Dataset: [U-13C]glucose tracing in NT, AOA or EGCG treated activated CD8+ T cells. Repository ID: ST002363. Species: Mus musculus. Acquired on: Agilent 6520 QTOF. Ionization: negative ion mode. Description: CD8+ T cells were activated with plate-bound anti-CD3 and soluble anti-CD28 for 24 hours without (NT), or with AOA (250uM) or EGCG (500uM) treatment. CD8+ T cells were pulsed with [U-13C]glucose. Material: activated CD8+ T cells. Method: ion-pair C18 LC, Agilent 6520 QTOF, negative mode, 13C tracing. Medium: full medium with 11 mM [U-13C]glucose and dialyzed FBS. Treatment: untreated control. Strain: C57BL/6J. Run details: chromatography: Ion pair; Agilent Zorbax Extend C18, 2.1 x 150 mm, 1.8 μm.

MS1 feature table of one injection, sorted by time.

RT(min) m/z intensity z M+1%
5.53 1223.894 3.0e3 1 25
5.53 998.098 2.7e3 - -
5.53 1153.955 2.4e3 1 49
5.53 712.358 2.3e3 - -
5.53 934.155 2.3e3 - -
5.53 743.326 1.8e3 - -
5.53 1297.826 1.8e3 1 35
5.53 966.126 1.6e3 - -
5.53 744.326 1.6e3 - -
5.53 1115.990 1.4e3 1 98
5.53 1078.028 1.4e3 1 91
5.54 852.228 4.6e3 - -
5.54 1303.819 3.4e3 - -
5.54 817.261 3.3e3 - -
5.54 1305.819 2.7e3 1 24
5.54 850.231 2.1e3 - -
5.54 1012.089 2.1e3 - -
5.54 700.368 1.7e3 - -
5.54 1040.060 1.4e3 1 103
5.54 1375.758 1.4e3 1 49
5.54 745.324 1.4e3 1 72
5.54 1044.054 1.3e3 1 79
5.54 1157.956 1.3e3 1 27
5.54 928.160 4.7e3 1 40
5.54 818.260 3.2e3 1 80
5.54 1231.886 2.9e3 1 18
5.54 626.435 2.5e3 - -
5.54 926.161 2.5e3 - -
5.54 488.563 2.4e3 - -
5.54 1042.058 1.8e3 - -
5.54 114.894 1.6e3 - -
5.54 1149.960 1.4e3 - -
5.54 1114.993 1.2e3 - -
5.54 965.128 1.2e3 - -
5.55 562.491 3.6e3 - -
5.55 862.225 1.4e3 - -
5.56 199.805 2.4e3 - -
5.58 134.895 2.8e3 1 16
5.59 179.056 1.5e3 - -
5.60 1016.114 1.3e3 - -
5.60 866.252 1.3e3 - -
5.60 640.455 2.3e3 - -
5.61 268.794 2.5e3 - -
5.61 714.386 2.1e3 - -
5.61 790.316 2.0e3 1 17
5.61 638.452 1.9e3 - -
5.61 718.384 1.4e3 - -
5.61 492.590 3.2e3 - -
5.61 490.592 3.0e3 - -
5.61 566.524 2.7e3 - -
5.61 1012.105 2.2e3 - -
5.61 788.314 2.2e3 - -
5.61 644.450 1.4e3 - -
5.61 716.386 2.2e3 - -
5.61 344.724 2.2e3 - -
5.61 416.660 2.1e3 - -
5.61 642.454 2.1e3 - -
5.61 712.381 1.9e3 - -
5.61 494.588 1.8e3 - -
5.61 562.508 1.7e3 - -
5.61 862.247 1.6e3 - -
5.62 120.928 3.4e3 - -
5.62 342.727 3.4e3 - -
5.62 564.524 2.3e3 - -
5.62 418.657 1.5e3 - -
5.62 570.517 1.3e3 - -
5.62 414.659 1.2e3 - -
5.62 266.797 2.4e3 - -
5.62 340.729 2.2e3 - -
5.62 568.521 2.1e3 - -
5.62 488.587 1.7e3 - -
5.62 1014.113 1.7e3 - -
5.62 270.790 1.3e3 - -
5.63 864.250 1.6e3 - -
5.63 792.318 1.3e3 - -
5.63 818.267 1.5e3 - -
5.65 132.013 3.7e3 - -
5.65 205.945 2.1e3 - -
5.65 207.943 1.3e3 - -
5.65 934.152 1.3e3 - -
5.65 542.520 1.2e3 - -
5.66 562.488 2.2e3 - -
5.66 188.826 1.2e3 - -
5.67 488.558 1.5e3 - -
5.67 614.455 1.3e3 - -
5.69 316.724 2.4e3 - -
5.69 466.590 1.4e3 - -
5.69 540.521 1.2e3 - -
5.70 318.721 2.1e3 - -
5.70 242.791 1.3e3 - -
5.70 314.728 1.6e3 - -
5.71 191.020 1.3e3 - -
5.72 193.026 2.1e3 - -
5.73 174.840 3.1e3 - -
5.73 195.032 1.2e3 - -
5.75 172.842 3.3e3 - -
5.75 176.837 1.3e3 - -
5.77 248.973 2.8e3 - -
5.78 193.816 1.7e3 - -
5.78 201.802 4.2e3 - -
5.78 164.836 3.5e3 - -
5.78 179.055 2.1e3 - -
5.80 956.983 1.8e3 - -
5.80 226.984 1.3e3 - -
5.81 957.976 3.1e3 1 25
5.81 226.980 1.4e3 - -
5.81 215.033 4.4e3 1 10
5.83 134.893 2.9e3 - -
5.83 153.869 1.9e3 - -
5.83 155.865 1.3e3 - -
5.83 136.890 1.2e3 - -
5.86 732.474 3.5e3 - -
5.86 742.473 2.4e3 - -
5.87 568.619 2.2e3 - -
5.87 1265.096 1.3e3 - -
5.87 1316.058 1.2e3 - -
5.87 450.695 2.3e3 - -
5.87 1378.013 1.6e3 - -
5.87 1022.270 1.4e3 - -
5.88 740.468 4.2e3 - -
5.88 974.302 4.3e3 1 23
5.89 568.611 2.2e3 - -
5.89 672.518 1.7e3 - -
5.89 1060.240 1.6e3 - -
5.89 1233.119 1.4e3 - -
5.89 906.352 1.2e3 1 40
5.89 822.410 3.0e3 - -
5.89 848.393 2.7e3 1 29
5.89 940.326 2.6e3 - -
5.89 1318.058 2.2e3 - -
5.89 1057.243 2.1e3 - -
5.89 1084.225 2.1e3 - -
5.89 1027.263 1.8e3 - -
5.89 1002.282 1.7e3 - -
5.89 964.311 1.5e3 - -
5.89 788.436 1.4e3 - -
5.89 1203.136 1.4e3 - -
5.89 793.430 3.4e3 - -
5.89 908.349 3.2e3 1 61
5.89 942.323 2.6e3 1 81
5.89 998.285 2.3e3 - -
5.89 708.490 1.9e3 - -
5.89 733.475 1.5e3 - -
5.89 762.456 1.5e3 - -
5.89 1118.199 1.5e3 - -
5.89 1114.201 1.4e3 - -
5.89 1055.244 1.3e3 - -
5.89 1120.202 1.3e3 - -
5.89 1435.975 1.3e3 - -
5.90 824.407 4.1e3 - -
5.90 592.573 2.8e3 - -
5.90 939.326 2.1e3 - -
5.90 821.410 2.0e3 - -
5.90 1059.241 1.9e3 - -
5.90 1056.243 1.6e3 - -
5.90 705.493 1.5e3 - -
5.90 590.574 4.6e3 - -
5.90 765.450 4.3e3 - -
5.90 853.386 3.6e3 - -
5.90 1024.268 3.3e3 1 29
5.90 881.368 3.0e3 - -
5.90 332.752 2.8e3 - -
5.90 614.559 2.6e3 1 25
5.90 1144.181 2.5e3 1 67
5.90 1324.053 2.4e3 - -
5.90 1148.177 2.2e3 - -
5.90 1206.138 1.9e3 - -
5.90 997.286 1.6e3 - -
5.90 1232.119 1.5e3 - -
5.90 938.329 1.4e3 - -
5.90 1292.080 1.3e3 1 81
5.91 767.449 4.6e3 1 60
5.91 591.572 3.7e3 - -
5.91 883.365 3.4e3 1 83
5.91 1088.218 3.3e3 1 49
5.91 882.366 3.1e3 - -
5.91 508.639 2.9e3 - -
5.91 826.407 2.8e3 1 73
5.91 941.323 2.5e3 - -
5.91 1000.282 2.2e3 1 92
5.91 880.369 2.1e3 - -
5.91 804.448 1.7e3 - -
5.91 645.537 1.6e3 - -
5.91 915.344 1.6e3 - -
5.91 587.577 1.6e3 - -
5.91 1205.137 1.5e3 - -
5.91 1379.011 1.3e3 1 134
5.91 1208.139 1.2e3 1 67
5.91 966.308 4.4e3 1 36
5.91 766.448 4.2e3 - -
5.91 737.469 4.2e3 - -
5.91 823.409 3.5e3 - -
5.91 646.536 3.3e3 - -
5.91 1034.261 3.0e3 - -
5.91 588.575 2.8e3 - -
5.91 913.344 2.7e3 - -
5.91 652.534 2.5e3 - -
5.91 706.491 2.1e3 - -
5.91 593.576 1.9e3 - -
5.91 1234.118 1.7e3 1 93
5.91 156.878 1.5e3 - -
5.91 1202.140 1.5e3 - -
5.91 1085.224 1.5e3 - -
5.91 1173.163 1.4e3 1 113
5.91 1142.183 1.3e3 1 101
5.91 556.600 4.4e3 - -
5.91 858.386 3.5e3 - -
5.91 651.531 3.5e3 - -
5.91 1320.055 3.3e3 - -
5.91 825.407 3.2e3 - -
5.91 1086.220 3.2e3 - -
5.91 911.346 3.2e3 - -
5.91 1322.052 3.1e3 1 28
5.91 214.837 2.7e3 - -
5.91 1146.179 2.6e3 1 62
5.91 274.793 2.6e3 - -
5.91 739.470 2.5e3 - -
5.91 707.490 1.9e3 - -
5.91 1326.053 1.7e3 - -
5.91 915.354 1.6e3 - -
5.91 1115.200 1.5e3 - -
5.91 1119.199 1.4e3 - -
5.92 566.591 4.1e3 - -
5.92 589.574 3.8e3 - -
5.92 764.451 3.6e3 - -
5.92 999.284 2.5e3 - -
5.92 1058.240 2.1e3 - -
5.92 1204.139 2.0e3 - -
5.92 1116.201 1.8e3 1 103
5.92 1150.180 1.4e3 - -
5.92 1003.286 1.4e3 1 76
5.92 1033.264 1.3e3 - -
5.92 1061.241 1.3e3 1 73
5.92 735.471 3.8e3 - -
5.92 390.711 3.1e3 - -
5.92 763.452 2.8e3 - -
5.92 709.493 1.5e3 - -
5.92 829.413 1.4e3 - -
5.93 916.344 3.0e3 - -
5.93 623.557 2.2e3 - -
5.93 857.390 1.8e3 - -
5.93 1036.272 2.1e3 - -
5.93 978.315 1.7e3 - -
5.93 625.563 1.7e3 - -
5.93 741.478 1.6e3 - -
5.93 887.370 1.5e3 - -
5.93 770.455 1.5e3 - -
5.93 771.461 1.5e3 - -
5.93 514.662 4.3e3 - -
5.93 572.620 4.2e3 - -
5.93 338.786 4.2e3 - -
5.93 630.578 4.0e3 - -
5.93 626.571 4.0e3 1 27
5.93 396.745 4.0e3 - -
5.93 568.620 4.0e3 - -
5.93 686.539 3.8e3 - -
5.93 688.537 3.8e3 - -
5.93 806.451 3.6e3 - -
5.93 456.702 3.4e3 - -
5.93 392.748 2.9e3 - -
5.93 398.741 2.5e3 - -
5.93 862.408 2.3e3 - -
5.93 864.414 2.0e3 - -
5.93 574.618 2.0e3 - -
5.93 1038.280 1.9e3 - -
5.93 654.545 1.8e3 - -
5.93 980.333 1.8e3 - -
5.93 340.783 1.8e3 - -
5.93 920.368 1.8e3 - -
5.93 595.584 1.8e3 1 60
5.93 516.657 1.8e3 - -
5.93 746.499 1.7e3 - -
5.93 655.542 1.6e3 - -
5.93 683.522 1.5e3 - -
5.93 748.492 1.5e3 - -
5.94 334.792 4.4e3 - -
5.94 462.735 4.3e3 - -
5.94 520.696 3.4e3 - -
5.94 522.691 3.4e3 - -
5.94 464.735 3.1e3 - -
5.94 578.653 3.0e3 - -
5.94 222.868 2.3e3 - -
5.94 406.774 2.0e3 - -
5.94 282.823 1.6e3 - -
5.94 162.913 1.5e3 - -
5.94 346.819 4.3e3 - -
5.94 344.821 3.9e3 - -
5.94 955.975 3.9e3 - -
5.94 290.856 3.6e3 - -
5.94 404.776 3.4e3 - -
5.94 348.814 2.7e3 - -
5.94 160.915 2.5e3 - -
5.94 402.780 2.1e3 - -
5.94 957.974 1.7e3 - -
5.95 356.847 4.6e3 - -
5.95 366.876 4.6e3 - -
5.95 424.833 4.5e3 - -
5.95 560.810 4.4e3 - -
5.95 490.823 4.4e3 - -
5.95 492.819 4.3e3 - -
5.95 618.766 4.1e3 - -
5.95 434.865 4.0e3 - -
5.95 422.837 3.5e3 - -
5.95 300.884 1.3e3 - -
5.95 628.793 4.4e3 - -
5.95 558.809 4.0e3 - -
5.95 832.757 2.9e3 - -
5.95 172.940 2.1e3 - -
5.95 900.743 1.8e3 - -
5.96 774.799 3.9e3 - -
5.96 908.777 3.5e3 - -
5.96 842.784 3.2e3 - -
5.96 696.784 2.9e3 - -
5.96 706.814 4.2e3 - -
5.96 910.777 2.2e3 - -
5.96 777.818 1.3e3 - -
5.96 594.840 1.2e3 - -
5.96 840.791 3.4e3 - -
5.96 816.828 2.3e3 - -
5.96 817.828 2.1e3 - -
5.96 748.839 1.9e3 1 74
5.96 1114.743 1.3e3 - -
5.97 648.856 4.6e3 - -
5.97 851.823 2.8e3 - -
5.97 536.885 1.8e3 - -
5.97 604.874 1.6e3 - -
5.97 953.803 1.6e3 1 36
5.97 885.814 1.5e3 - -
5.97 468.897 1.4e3 - -
5.97 1020.792 1.4e3 - -
5.97 1046.752 1.4e3 - -
5.97 808.833 1.3e3 - -
5.97 876.823 1.2e3 - -
5.97 784.830 3.9e3 1 19
5.97 920.807 2.4e3 1 23
5.97 672.859 1.7e3 - -
5.97 1088.781 1.5e3 - -
5.97 1021.795 1.5e3 - -
5.97 1157.769 1.2e3 - -
5.98 1394.724 1.2e3 - -
5.98 1054.783 3.8e3 - -
5.98 1122.773 3.0e3 1 51
5.98 884.816 1.8e3 - -
5.98 647.860 1.7e3 - -
5.98 952.805 1.7e3 - -
5.98 1060.800 1.6e3 - -
5.98 1156.768 1.2e3 - -
5.99 1190.763 2.5e3 1 55
5.99 919.809 2.2e3 - -
5.99 787.849 4.5e3 1 48
5.99 753.854 3.3e3 1 50
5.99 719.862 2.6e3 1 48
5.99 1055.785 1.7e3 1 83
6.00 821.843 4.6e3 - -
6.00 923.825 3.7e3 1 53
6.00 852.819 3.3e3 - -
6.00 1326.737 1.3e3 - -
6.00 1025.806 3.1e3 - -
6.00 856.837 2.2e3 - -
6.00 1258.749 1.6e3 1 77
6.00 1195.777 2.1e3 1 61
6.00 924.325 1.5e3 - -
6.00 1128.789 1.5e3 - -
6.00 523.993 1.4e3 - -
6.01 991.813 3.3e3 1 59
6.01 184.059 1.5e3 - -
6.01 788.350 1.5e3 - -
6.01 456.010 1.3e3 - -
6.01 1026.307 1.3e3 - -
6.01 591.982 2.0e3 - -
6.01 862.859 1.8e3 - -
6.01 659.969 1.8e3 - -
6.01 727.959 1.6e3 - -
6.01 1094.795 1.5e3 - -
6.02 890.333 1.5e3 - -
6.02 822.347 1.5e3 2 158
6.02 856.338 1.5e3 - -
6.02 795.946 1.3e3 - -
6.02 1467.727 1.3e3 - -
6.02 685.868 1.2e3 - -
6.02 855.837 4.4e3 - -
6.02 958.321 1.3e3 2 156
6.02 992.314 1.3e3 2 153
6.02 1127.789 2.8e3 - -
6.02 1161.782 2.3e3 - -
6.03 1263.763 2.1e3 - -
6.03 1331.752 1.8e3 1 68
6.03 1438.753 1.8e3 - -
6.03 889.831 4.4e3 1 50
6.03 1059.800 2.9e3 - -
6.03 1093.794 2.5e3 - -
6.03 1229.769 2.2e3 - -
6.03 1365.746 1.7e3 1 80
6.03 1230.272 1.3e3 - -
6.04 1297.758 1.7e3 1 75
6.04 1433.733 1.5e3 1 70
6.04 1060.303 1.2e3 - -
6.04 1535.715 1.2e3 - -
6.04 957.819 3.5e3 - -
6.04 1399.738 1.6e3 - -
